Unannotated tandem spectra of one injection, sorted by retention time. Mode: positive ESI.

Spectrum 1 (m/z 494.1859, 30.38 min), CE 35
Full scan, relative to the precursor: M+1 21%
162.941 21
187.042 12
205.073 13
247.084 12
265.127 22
300.822 26
320.163 18
321.004 100
338.929 76
476.351 13

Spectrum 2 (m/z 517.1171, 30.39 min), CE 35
178.995 100
215.200 3
284.272 3
339.233 4
341.153 21
364.320 4
470.907 14
480.463 7
498.295 18
499.183 11

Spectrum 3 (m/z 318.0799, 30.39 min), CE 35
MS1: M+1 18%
123.979 100
180.188 3
195.065 43
265.001 3
272.194 3
286.989 3
295.157 2
300.155 23
301.017 4
309.217 13

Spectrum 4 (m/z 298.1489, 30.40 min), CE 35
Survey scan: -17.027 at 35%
162.881 6
257.026 3
279.252 3
280.084 10
280.884 100

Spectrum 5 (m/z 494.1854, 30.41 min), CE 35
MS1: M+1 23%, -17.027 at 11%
162.929 29
187.137 17
205.000 23
247.177 21
279.130 14
301.070 27
320.318 40
321.111 100
338.936 93
365.302 17

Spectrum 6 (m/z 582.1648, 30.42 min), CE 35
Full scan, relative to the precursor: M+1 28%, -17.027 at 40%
189.060 30
207.105 34
231.121 43
249.011 97
353.176 100
388.968 62
405.222 42
406.289 27
407.272 29
450.488 29

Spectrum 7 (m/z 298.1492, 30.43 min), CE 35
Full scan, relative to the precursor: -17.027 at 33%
136.068 3
163.020 6
257.001 5
280.804 100
288.844 3

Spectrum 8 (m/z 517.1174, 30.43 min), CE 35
179.097 100
339.054 9
341.125 9
382.408 12
471.266 19
472.285 7
480.490 13
498.454 26
499.345 10
500.208 7

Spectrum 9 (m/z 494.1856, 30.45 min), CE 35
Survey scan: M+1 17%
162.885 30
205.060 22
247.154 19
265.079 23
300.983 34
320.373 43
321.072 100
339.014 60
365.107 23
476.583 21

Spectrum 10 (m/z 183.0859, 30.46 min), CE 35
68.985 5
98.975 3
111.054 4
129.005 13
142.004 38
147.017 60
165.073 100

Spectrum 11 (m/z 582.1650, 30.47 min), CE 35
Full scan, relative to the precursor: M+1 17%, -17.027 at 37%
189.085 19
207.061 48
231.063 32
249.059 100
353.256 81
389.065 49
405.297 57
406.354 33
407.190 46
564.288 29

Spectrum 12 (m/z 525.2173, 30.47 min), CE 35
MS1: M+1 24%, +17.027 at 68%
234.193 21
345.407 8
349.286 10
363.186 23
387.236 9
396.128 15
435.325 26
463.125 9
484.711 8
507.316 100

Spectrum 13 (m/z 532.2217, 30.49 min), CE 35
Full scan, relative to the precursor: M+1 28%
281.062 41
299.199 100
317.034 26
334.308 14
335.057 70
352.860 88
356.422 24
369.976 14
450.507 11
514.172 49

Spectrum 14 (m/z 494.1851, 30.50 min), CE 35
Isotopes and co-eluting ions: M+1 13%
162.894 28
205.050 21
265.119 19
300.887 19
314.163 20
320.891 100
339.016 51
365.118 46
476.142 38
476.910 14

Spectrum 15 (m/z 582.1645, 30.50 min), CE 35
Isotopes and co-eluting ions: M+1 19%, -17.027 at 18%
207.153 38
231.050 69
248.997 100
352.999 67
370.955 19
388.904 44
405.209 61
406.249 19
407.034 27
442.224 25

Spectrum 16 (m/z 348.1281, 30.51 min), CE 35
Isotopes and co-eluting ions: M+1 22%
156.032 7
169.057 100
174.103 25
180.084 10
225.166 4
226.941 15
302.088 6
313.075 6
329.965 22
330.946 46

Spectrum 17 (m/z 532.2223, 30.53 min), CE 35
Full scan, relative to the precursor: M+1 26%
281.101 41
299.087 100
317.176 30
335.109 64
352.423 32
353.026 42
385.045 10
497.201 10
500.227 8
514.259 33

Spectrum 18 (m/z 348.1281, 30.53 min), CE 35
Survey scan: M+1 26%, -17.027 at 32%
156.025 3
169.091 100
174.030 22
180.104 8
225.206 3
227.028 14
302.101 5
313.115 9
330.119 16
330.961 41

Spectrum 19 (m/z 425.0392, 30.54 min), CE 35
235.203 39
244.040 46
259.165 37
262.087 61
277.083 54
381.285 64
384.129 79
402.346 51
406.226 88
407.269 100

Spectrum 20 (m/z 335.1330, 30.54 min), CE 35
127.061 5
145.038 4
173.057 15
230.870 4
245.033 8
274.981 6
289.134 15
299.072 19
317.170 100
326.242 6

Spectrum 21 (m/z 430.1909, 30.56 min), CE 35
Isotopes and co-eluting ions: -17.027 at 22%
144.882 3
162.960 9
302.699 3
320.095 10
320.911 60
338.884 100
384.072 8
411.489 3
412.451 10
413.084 3

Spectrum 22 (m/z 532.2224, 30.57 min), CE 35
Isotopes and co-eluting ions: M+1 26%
281.087 42
299.039 100
317.148 23
334.380 12
335.091 78
370.041 7
414.374 6
417.439 6
514.055 12
514.733 6

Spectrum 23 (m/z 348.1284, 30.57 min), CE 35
125.110 3
169.041 100
174.048 20
180.044 8
225.112 6
227.073 8
302.047 4
313.041 10
330.172 21
330.935 40

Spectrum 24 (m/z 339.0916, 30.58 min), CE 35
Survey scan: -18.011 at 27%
165.165 4
184.035 4
237.064 5
278.947 4
281.014 8
293.184 12
303.198 10
315.665 8
321.248 100
322.119 7

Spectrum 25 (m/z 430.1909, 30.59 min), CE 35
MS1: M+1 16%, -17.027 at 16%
144.958 4
162.909 10
237.112 4
302.941 5
320.030 11
320.890 80
338.374 17
339.059 100
384.042 4
411.449 3

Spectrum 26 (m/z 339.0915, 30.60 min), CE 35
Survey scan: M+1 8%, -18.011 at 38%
144.911 9
159.017 5
162.906 17
176.929 3
205.186 6
292.939 6
303.003 4
320.034 10
321.031 100
329.944 4

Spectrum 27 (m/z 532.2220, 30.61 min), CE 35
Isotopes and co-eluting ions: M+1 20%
281.059 35
298.685 47
299.293 100
334.664 49
335.289 39
352.255 21
352.968 58
370.229 22
497.164 42
514.403 40

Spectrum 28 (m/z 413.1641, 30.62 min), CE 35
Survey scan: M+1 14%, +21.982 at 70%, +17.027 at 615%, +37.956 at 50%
251.146 44
301.245 100
325.132 67
331.786 67
369.338 74
383.309 50
385.200 57
395.287 86
396.379 79
404.913 80

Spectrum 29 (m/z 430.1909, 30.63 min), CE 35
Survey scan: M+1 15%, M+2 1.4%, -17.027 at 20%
144.967 3
162.908 12
236.921 5
303.015 7
320.345 16
320.967 64
338.304 15
339.012 100
412.666 10

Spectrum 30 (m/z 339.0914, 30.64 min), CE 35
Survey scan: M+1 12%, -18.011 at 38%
144.817 5
159.041 7
162.925 40
176.982 4
260.944 5
298.142 5
302.999 8
320.395 56
321.092 100
330.262 9

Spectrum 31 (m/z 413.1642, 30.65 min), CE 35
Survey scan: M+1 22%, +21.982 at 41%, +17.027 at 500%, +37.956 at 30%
184.968 20
251.189 36
301.090 61
348.248 19
377.228 26
383.244 28
394.742 100
395.469 34
396.293 28
403.819 47

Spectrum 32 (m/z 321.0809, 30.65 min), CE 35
126.933 17
144.926 54
158.998 9
162.976 100
219.099 9
275.120 6
285.122 14
302.131 13
303.230 64
311.849 8

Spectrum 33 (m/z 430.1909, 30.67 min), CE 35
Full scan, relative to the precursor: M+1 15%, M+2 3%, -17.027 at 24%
144.984 4
162.946 9
236.828 5
302.908 6
320.060 9
321.013 73
338.335 11
338.948 100
356.273 2
412.703 9

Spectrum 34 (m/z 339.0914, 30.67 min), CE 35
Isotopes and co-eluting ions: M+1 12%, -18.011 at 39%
144.932 10
158.948 7
163.005 18
176.833 6
264.148 4
274.936 3
284.906 4
303.303 9
320.255 28
321.032 100

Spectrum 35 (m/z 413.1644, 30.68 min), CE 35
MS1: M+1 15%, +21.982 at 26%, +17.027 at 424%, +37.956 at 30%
250.981 34
259.236 35
289.190 19
301.177 20
313.996 22
377.218 18
383.404 29
395.189 100
395.874 25
404.355 25

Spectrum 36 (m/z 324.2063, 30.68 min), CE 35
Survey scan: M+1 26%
212.152 3
268.183 100

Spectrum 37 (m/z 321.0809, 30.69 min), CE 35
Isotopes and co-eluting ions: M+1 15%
97.010 9
126.979 35
144.998 73
162.904 85
265.107 11
274.983 25
277.243 11
285.186 16
303.042 100
311.948 10

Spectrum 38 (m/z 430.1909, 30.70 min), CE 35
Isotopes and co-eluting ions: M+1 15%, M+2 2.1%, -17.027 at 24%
144.942 3
162.974 12
236.810 5
302.820 7
320.207 13
320.916 80
338.378 17
339.048 100
412.279 5
412.946 7

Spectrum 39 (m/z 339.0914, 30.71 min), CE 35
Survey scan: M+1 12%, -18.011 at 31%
144.992 6
158.954 4
163.000 20
176.972 8
251.735 4
292.819 4
294.078 3
303.170 7
311.237 4
321.139 100

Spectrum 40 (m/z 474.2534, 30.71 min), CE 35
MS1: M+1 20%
135.023 100
178.127 8
258.985 7
291.084 15
296.243 12
310.104 8
326.266 14
327.257 14
455.274 8
457.435 9

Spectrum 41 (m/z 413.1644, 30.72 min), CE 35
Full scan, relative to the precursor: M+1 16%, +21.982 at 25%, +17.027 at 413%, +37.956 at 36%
213.157 27
301.350 29
307.049 20
337.998 42
369.092 38
383.337 50
394.169 37
395.204 100
404.079 58
404.941 25

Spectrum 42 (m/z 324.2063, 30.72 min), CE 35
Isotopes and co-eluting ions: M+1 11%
212.149 3
268.152 100

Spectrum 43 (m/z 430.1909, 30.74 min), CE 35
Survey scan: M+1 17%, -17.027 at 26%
145.037 3
162.877 9
236.871 6
303.101 3
320.323 16
320.954 58
338.860 100
411.496 2
412.731 10

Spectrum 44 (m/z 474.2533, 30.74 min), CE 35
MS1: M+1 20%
135.035 100
177.941 11
267.165 12
295.149 13
296.266 12
296.912 11
326.373 15
327.310 10
342.412 15
456.304 10

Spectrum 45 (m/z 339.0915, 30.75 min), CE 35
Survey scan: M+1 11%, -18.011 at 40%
144.885 5
159.018 5
162.946 19
176.916 6
292.863 7
295.297 3
297.985 3
303.147 11
320.894 100
329.975 4

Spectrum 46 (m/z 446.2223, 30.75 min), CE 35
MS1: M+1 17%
135.070 100
213.988 2
267.095 6
296.676 47
299.114 7
317.049 5
427.382 5
428.223 7
428.931 5

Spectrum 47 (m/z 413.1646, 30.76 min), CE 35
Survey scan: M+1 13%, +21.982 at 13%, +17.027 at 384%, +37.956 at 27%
238.202 31
251.042 20
273.145 17
301.217 28
377.209 29
383.471 20
394.445 71
395.396 100
404.025 18
404.803 25

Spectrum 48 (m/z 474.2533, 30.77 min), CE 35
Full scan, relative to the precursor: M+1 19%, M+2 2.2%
134.993 100
180.821 12
266.863 15
296.966 11
310.159 11
326.233 24
327.252 10
342.350 10
430.241 14
455.261 9

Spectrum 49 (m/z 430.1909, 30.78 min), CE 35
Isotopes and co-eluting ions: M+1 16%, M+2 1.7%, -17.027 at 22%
144.960 3
162.970 9
236.801 6
302.995 5
320.305 19
321.029 58
338.926 100
412.652 9

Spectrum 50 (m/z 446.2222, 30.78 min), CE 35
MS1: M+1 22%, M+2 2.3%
135.078 100
214.100 3
266.776 14
296.686 42
299.224 6
317.155 7

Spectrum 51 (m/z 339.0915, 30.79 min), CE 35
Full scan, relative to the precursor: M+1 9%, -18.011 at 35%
144.968 4
159.014 6
162.923 16
177.204 5
285.207 5
292.954 6
295.004 4
302.916 13
321.139 100
329.790 6

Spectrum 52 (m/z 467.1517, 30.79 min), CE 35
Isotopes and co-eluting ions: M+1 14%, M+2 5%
304.167 53
305.313 47
320.220 36
335.143 51
363.249 35
385.144 47
438.790 39
447.473 40
448.430 60
449.226 100

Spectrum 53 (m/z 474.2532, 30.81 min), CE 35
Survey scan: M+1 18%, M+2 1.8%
135.073 100
178.168 11
180.991 9
266.921 11
310.237 22
326.253 31
342.201 15
345.080 9
429.136 13
455.374 9

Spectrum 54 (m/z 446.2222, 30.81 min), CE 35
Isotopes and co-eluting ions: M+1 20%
135.076 100
214.052 4
267.189 5
294.869 4
296.118 11
296.767 36
299.128 7
317.175 7
428.487 5
429.104 4

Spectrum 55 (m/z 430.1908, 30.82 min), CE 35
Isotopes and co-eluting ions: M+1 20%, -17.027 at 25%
145.019 3
162.855 9
236.820 5
303.049 6
320.121 11
320.909 78
338.328 18
338.934 100
412.253 4
412.892 8

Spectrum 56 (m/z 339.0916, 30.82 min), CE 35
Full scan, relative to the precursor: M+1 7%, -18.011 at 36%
126.908 3
144.987 4
158.963 3
163.098 16
225.973 4
298.003 6
303.292 7
311.110 7
320.308 36
321.154 100

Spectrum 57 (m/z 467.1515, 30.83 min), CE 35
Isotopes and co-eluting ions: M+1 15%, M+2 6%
305.110 26
334.149 32
335.122 60
363.290 41
412.301 52
430.285 27
431.224 67
446.731 27
448.254 80
449.156 100

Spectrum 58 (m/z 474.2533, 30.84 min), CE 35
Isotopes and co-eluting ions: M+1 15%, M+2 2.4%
135.065 100
181.042 24
261.130 16
296.945 17
310.203 27
326.199 31
327.276 13
342.306 11
345.154 17
429.374 15

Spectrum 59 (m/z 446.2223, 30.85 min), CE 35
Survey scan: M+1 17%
135.097 100
266.264 5
266.996 11
295.083 6
296.124 14
296.730 39
299.094 7
317.096 7
428.160 7
428.879 7

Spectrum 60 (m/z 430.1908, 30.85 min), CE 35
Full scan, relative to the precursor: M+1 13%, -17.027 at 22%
162.899 9
237.029 4
302.953 6
320.096 7
320.998 77
338.304 11
338.951 100
411.221 4
412.348 4
413.044 4

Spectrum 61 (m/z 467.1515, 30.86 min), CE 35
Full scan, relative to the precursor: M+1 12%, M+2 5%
320.270 56
335.032 38
337.174 36
363.316 40
379.158 74
381.153 39
385.180 80
430.203 46
448.389 100
449.255 98

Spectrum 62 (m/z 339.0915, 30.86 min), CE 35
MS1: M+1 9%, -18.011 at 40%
159.040 9
163.051 31
174.958 7
177.106 12
259.901 7
263.247 6
293.116 6
303.023 12
320.321 45
321.142 100

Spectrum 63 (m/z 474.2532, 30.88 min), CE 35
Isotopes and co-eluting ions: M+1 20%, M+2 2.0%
135.096 100
181.054 43
291.155 14
294.987 12
310.207 62
326.175 20
327.254 15
345.093 43
429.392 15
455.265 13

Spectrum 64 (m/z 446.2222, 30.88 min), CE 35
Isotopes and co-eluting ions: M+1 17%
135.089 100
214.133 4
266.866 17
295.903 11
296.701 39
299.097 7
317.190 7
428.749 9

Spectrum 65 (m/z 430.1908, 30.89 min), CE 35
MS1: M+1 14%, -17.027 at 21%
145.092 2
162.955 9
236.821 5
302.779 6
320.139 8
320.929 63
338.846 100
411.168 5

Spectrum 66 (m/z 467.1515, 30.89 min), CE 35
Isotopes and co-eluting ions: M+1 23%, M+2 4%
305.183 25
320.161 22
335.132 45
377.219 21
385.066 36
412.422 92
431.238 25
437.455 27
439.151 36
449.206 100

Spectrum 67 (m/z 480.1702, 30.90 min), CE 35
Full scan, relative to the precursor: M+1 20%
214.949 7
233.053 10
332.189 7
351.202 10
426.970 11
443.167 9
443.968 8
444.751 100
461.200 16
462.214 30

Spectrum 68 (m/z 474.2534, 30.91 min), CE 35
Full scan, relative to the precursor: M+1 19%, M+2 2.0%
135.003 100
163.931 16
181.068 57
261.239 16
266.749 18
296.732 30
310.169 75
326.200 32
327.323 21
345.069 52

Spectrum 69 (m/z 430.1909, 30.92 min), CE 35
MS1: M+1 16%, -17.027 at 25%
145.000 4
162.955 11
237.128 5
302.949 6
320.217 15
320.956 77
338.402 32
339.010 100
384.065 4
411.323 4

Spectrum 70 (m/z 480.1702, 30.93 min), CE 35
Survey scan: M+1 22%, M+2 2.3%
233.127 12
332.141 5
351.141 6
360.113 4
426.986 11
435.140 3
443.671 6
444.728 100
461.215 16
462.239 39

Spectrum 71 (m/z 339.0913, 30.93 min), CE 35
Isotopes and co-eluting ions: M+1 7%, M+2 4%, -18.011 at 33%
144.953 5
159.081 5
162.839 24
226.167 9
281.823 6
293.225 10
294.212 5
302.806 8
309.179 6
321.066 100

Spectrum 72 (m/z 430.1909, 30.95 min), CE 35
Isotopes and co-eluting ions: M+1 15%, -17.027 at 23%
144.896 4
163.114 6
237.010 5
302.981 4
319.997 6
320.878 67
338.827 100
384.109 3
411.445 3
412.714 9

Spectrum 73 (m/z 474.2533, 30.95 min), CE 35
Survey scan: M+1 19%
135.028 100
164.005 20
180.972 73
291.217 27
296.681 29
310.141 96
326.302 23
327.154 15
345.028 68
456.208 38

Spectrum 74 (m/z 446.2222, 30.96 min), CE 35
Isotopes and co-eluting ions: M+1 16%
135.016 100
266.258 7
266.964 13
295.300 7
296.151 10
296.841 35
298.999 7
317.157 4
427.363 5
428.428 10

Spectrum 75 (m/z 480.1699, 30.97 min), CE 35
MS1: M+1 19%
215.006 8
233.056 6
282.956 16
350.200 6
426.996 9
442.897 6
444.069 22
444.871 100
461.169 20
462.411 35

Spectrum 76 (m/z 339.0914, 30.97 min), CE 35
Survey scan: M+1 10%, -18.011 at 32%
145.069 6
162.909 20
177.013 4
207.137 5
214.999 5
297.205 4
302.892 15
311.227 6
320.354 35
321.118 100

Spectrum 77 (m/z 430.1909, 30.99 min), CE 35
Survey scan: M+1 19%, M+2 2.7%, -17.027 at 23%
145.025 3
162.920 9
237.085 3
303.009 4
320.204 9
320.901 64
338.849 100

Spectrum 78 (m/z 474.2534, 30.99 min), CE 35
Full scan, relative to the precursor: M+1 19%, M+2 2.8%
135.081 100
163.924 12
181.039 61
291.045 23
295.130 20
310.216 68
327.317 24
345.116 48
429.335 19
456.410 17

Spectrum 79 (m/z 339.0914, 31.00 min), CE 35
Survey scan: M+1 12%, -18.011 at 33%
144.893 4
158.962 4
162.993 21
176.954 7
292.734 4
294.167 3
303.105 10
321.058 100
322.265 6
329.745 6

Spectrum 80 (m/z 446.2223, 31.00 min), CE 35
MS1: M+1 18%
135.045 100
214.148 3
266.107 6
266.939 14
295.286 10
296.202 19
296.867 33
299.208 7
317.099 5
428.487 12

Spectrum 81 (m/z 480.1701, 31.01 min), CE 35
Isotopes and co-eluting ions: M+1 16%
214.909 10
233.017 17
333.184 8
351.142 8
394.888 12
426.785 10
443.663 25
444.682 100
461.299 38
462.343 48

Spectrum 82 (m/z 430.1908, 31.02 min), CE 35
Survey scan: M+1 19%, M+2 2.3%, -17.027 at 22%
145.010 4
162.953 10
236.834 5
303.087 5
320.222 13
320.946 72
338.281 14
338.950 100
411.406 3
412.741 11

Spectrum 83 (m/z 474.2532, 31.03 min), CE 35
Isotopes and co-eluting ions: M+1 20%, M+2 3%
135.052 100
181.027 46
267.053 8
291.177 15
296.831 15
310.158 30
342.302 21
345.156 43
456.311 11
465.475 11

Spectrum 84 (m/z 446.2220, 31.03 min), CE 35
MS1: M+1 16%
135.031 100
214.061 2
265.167 3
266.743 16
284.079 3
296.700 47
299.001 3
317.161 4
428.472 11
429.182 3

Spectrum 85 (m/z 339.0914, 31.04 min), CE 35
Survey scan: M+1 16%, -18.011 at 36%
144.906 8
159.112 4
162.957 24
232.153 3
285.213 4
302.988 6
320.297 15
321.002 100
322.215 5
326.024 5

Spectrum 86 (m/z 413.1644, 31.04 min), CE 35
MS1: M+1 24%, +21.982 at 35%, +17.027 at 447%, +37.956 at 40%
189.027 12
266.809 13
301.005 20
313.335 20
335.269 14
339.040 22
377.247 19
385.320 20
393.776 22
395.333 100

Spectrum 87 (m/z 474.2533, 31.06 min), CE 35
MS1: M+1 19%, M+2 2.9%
135.008 100
181.018 24
266.951 19
291.202 11
295.111 12
296.993 13
310.186 46
342.265 15
345.144 21
456.249 13

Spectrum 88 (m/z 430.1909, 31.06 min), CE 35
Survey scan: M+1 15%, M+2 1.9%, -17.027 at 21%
145.032 4
162.938 10
236.968 5
302.912 6
320.247 13
321.017 66
338.816 100
356.215 2
412.702 9

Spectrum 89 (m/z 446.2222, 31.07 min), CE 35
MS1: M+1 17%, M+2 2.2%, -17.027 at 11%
135.064 100
266.125 3
266.835 14
295.179 7
295.889 4
428.093 5
428.852 5

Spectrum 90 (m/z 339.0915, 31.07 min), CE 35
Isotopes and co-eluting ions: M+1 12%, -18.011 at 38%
144.908 9
159.176 6
162.962 21
253.207 6
264.255 6
302.967 13
311.214 9
320.342 36
321.067 100
322.107 8

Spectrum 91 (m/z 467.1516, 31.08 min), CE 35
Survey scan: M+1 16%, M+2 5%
320.226 70
335.141 40
362.216 30
363.309 100
412.321 36
414.679 32
430.462 38
448.232 73
449.245 62
457.490 29

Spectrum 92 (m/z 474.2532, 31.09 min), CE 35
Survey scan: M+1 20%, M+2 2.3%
135.091 100
178.112 8
181.000 24
266.871 14
295.358 9
309.999 25
327.032 8
342.201 14
345.100 15
456.409 10

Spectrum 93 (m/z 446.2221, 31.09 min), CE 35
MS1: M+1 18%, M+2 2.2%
135.091 100
266.207 2
266.990 13
295.269 4
296.709 49
428.223 5
428.882 4

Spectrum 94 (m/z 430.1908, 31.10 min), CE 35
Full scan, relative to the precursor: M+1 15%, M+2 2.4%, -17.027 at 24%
145.016 4
162.887 12
236.945 6
303.105 4
320.207 11
320.934 79
338.347 18
338.977 100
411.327 4
412.955 6

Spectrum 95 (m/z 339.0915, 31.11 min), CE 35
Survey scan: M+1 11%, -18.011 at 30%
159.057 8
162.914 20
264.063 8
284.887 6
293.218 5
294.343 6
302.797 12
311.097 8
319.738 12
321.035 100

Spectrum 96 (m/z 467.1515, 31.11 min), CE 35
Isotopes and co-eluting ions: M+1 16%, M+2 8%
213.071 34
320.262 41
335.160 86
344.068 32
377.235 32
385.340 68
431.338 39
448.351 100
449.352 85
458.077 48

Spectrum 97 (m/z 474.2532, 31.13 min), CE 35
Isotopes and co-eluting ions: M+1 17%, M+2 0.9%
135.040 100
178.160 10
180.844 19
291.128 10
296.246 14
297.036 14
310.085 9
342.196 18
345.158 16
456.410 9

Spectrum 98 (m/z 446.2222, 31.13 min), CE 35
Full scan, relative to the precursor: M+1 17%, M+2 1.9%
134.969 100
266.885 11
295.817 12
296.800 40
428.346 5
429.052 3

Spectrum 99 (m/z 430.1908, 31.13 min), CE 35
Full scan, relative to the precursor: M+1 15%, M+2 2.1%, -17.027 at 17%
162.907 9
236.794 5
302.949 5
320.299 13
320.916 68
338.102 8
338.875 100
391.269 7
400.344 6
412.872 6

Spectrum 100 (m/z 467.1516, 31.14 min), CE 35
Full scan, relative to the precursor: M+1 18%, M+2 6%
276.167 31
318.956 35
320.138 36
335.236 78
363.353 71
421.338 50
431.287 39
439.267 34
448.284 49
449.341 100

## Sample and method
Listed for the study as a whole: Petroselinum crispum, blank sample
Instrument: LTQ-FT (Thermo Fisher Scientific)
Run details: organism: Petroselinum crispum; treatment: cultivation shelf grown, 34S labeled; tissue: root; cultivar: Paramount
Project: LC-MS analysis of parsley
